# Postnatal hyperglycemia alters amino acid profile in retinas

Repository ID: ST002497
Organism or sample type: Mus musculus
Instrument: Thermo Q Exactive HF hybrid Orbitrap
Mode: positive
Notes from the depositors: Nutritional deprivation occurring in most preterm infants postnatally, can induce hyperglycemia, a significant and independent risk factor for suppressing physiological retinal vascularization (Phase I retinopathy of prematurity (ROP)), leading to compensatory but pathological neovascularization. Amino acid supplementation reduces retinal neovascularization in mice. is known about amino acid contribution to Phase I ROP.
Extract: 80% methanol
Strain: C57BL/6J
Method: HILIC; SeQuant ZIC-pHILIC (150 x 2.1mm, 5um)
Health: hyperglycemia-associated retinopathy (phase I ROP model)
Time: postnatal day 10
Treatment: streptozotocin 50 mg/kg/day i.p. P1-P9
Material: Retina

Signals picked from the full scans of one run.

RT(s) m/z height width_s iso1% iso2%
714 100.0761 4.9e4 24 - -
715 184.2090 3.8e5 13 - -
715 102.1283 2.2e5 44 - -
715 301.1266 2.2e5 14 - -
715 104.1293 1.8e5 20 - -
715 339.0924 1.6e5 10 - -
715 611.1029 1.2e5 12 - -
715 378.0685 1.1e5 10 - -
715 421.1106 8.5e4 10 - -
715 132.0501 7.1e4 18 - -
715 133.0738 4.5e4 32 - -
717 157.0605 1.2e5 15 - -
717 436.0744 7.0e4 9 - -
717 153.0457 6.4e4 7 - -
717 276.1071 4.7e4 7 - -
718 98.0606 2.4e5 15 - -
718 152.0825 8.3e4 12 - -
718 228.1106 7.8e4 15 - -
718 356.0864 6.9e4 12 - -
718 340.0276 6.6e4 21 - -
718 152.0146 6.6e4 13 - -
718 135.0418 6.2e4 12 - -
718 317.1103 5.6e4 6 - -
718 305.0289 4.5e4 7 - -
718 363.1360 4.1e4 7 - -
719 76.0518 3.5e5 9 - -
719 76.0277 3.0e5 9 - -
719 306.0580 2.7e5 10 - -
719 248.0526 1.6e5 12 - -
719 259.0590 1.6e5 12 - -
719 364.0634 1.5e5 10 - -
719 118.0376 1.4e5 12 - -
719 266.1229 1.3e5 14 - -
719 162.1124 1.3e5 23 - -
719 267.0818 8.6e4 9 - -
719 162.0381 8.5e4 10 - -
719 178.0087 8.5e4 15 - -
719 210.0870 7.6e4 13 - -
719 77.0370 7.2e4 12 - -
719 125.0712 6.3e4 141 - -
719 190.0474 6.0e4 9 - -
719 158.0810 5.7e4 18 - -
719 130.0611 5.5e4 12 - -
719 301.1863 4.9e4 6 - -
719 212.0385 4.9e4 13 - -
719 595.7224 4.7e4 11 - -
719 323.1446 4.5e4 13 - -
719 177.0618 4.5e4 9 - -
719 198.0874 4.3e4 9 - -
721 116.0345 4.3e5 14 - -
721 117.0662 4.3e5 15 - -
721 310.1129 1.8e5 13 - -
721 195.0025 1.8e5 10 - -
721 271.1033 1.5e5 13 - -
721 156.0266 1.0e5 10 - -
721 231.0260 8.6e4 15 - -
721 157.0737 7.2e4 23 - -
721 114.0609 6.1e4 11 - -
721 552.2759 6.0e4 9 - -
721 227.1753 5.6e4 12 - -
721 353.4300 3.8e4 19 - -
723 79.0437 3.4e5 12 - -
723 106.0698 1.6e5 6 - -
723 348.0700 1.3e5 22 - -
723 253.0080 1.3e5 13 - -
723 375.1983 1.1e5 14 - -
723 643.0931 1.0e5 10 - -
723 156.0423 9.7e4 14 - -
723 230.0955 9.5e4 27 - -
723 172.0715 8.2e4 12 - -
723 329.1485 6.7e4 13 - -
723 147.0449 5.8e4 15 - -
723 665.0750 5.3e4 9 - -
723 70.0294 3.9e4 15 - -
724 76.0520 3.5e5 13 - -
724 118.0857 1.9e5 6 - -
724 118.0387 1.6e5 14 - -
724 119.0584 1.3e5 14 - -
724 431.1191 1.1e5 11 - -
724 643.9868 8.0e4 24 - -
724 101.0351 5.9e4 10 - -
724 116.0110 5.5e4 12 - -
724 446.0821 4.9e4 8 - -
724 239.0870 4.0e4 7 - -
724 506.0141 3.9e4 14 - -
724 99.0559 3.5e4 72 - -
724 468.0642 3.4e4 8 - -
726 148.0797 2.8e5 27 - -
726 198.0524 2.1e5 15 - -
726 458.0806 1.4e5 11 - -
726 225.0536 7.5e4 9 - -
726 302.0632 6.6e4 27 - -
726 328.1250 6.6e4 12 - -
726 278.0629 6.4e4 12 - -
726 325.1192 5.6e4 19 - -
726 427.1506 5.5e4 9 - -
726 132.0658 5.4e4 31 - -
726 219.0973 5.4e4 14 - -
726 148.0734 4.6e4 20 - -
726 683.1213 4.6e4 9 - -
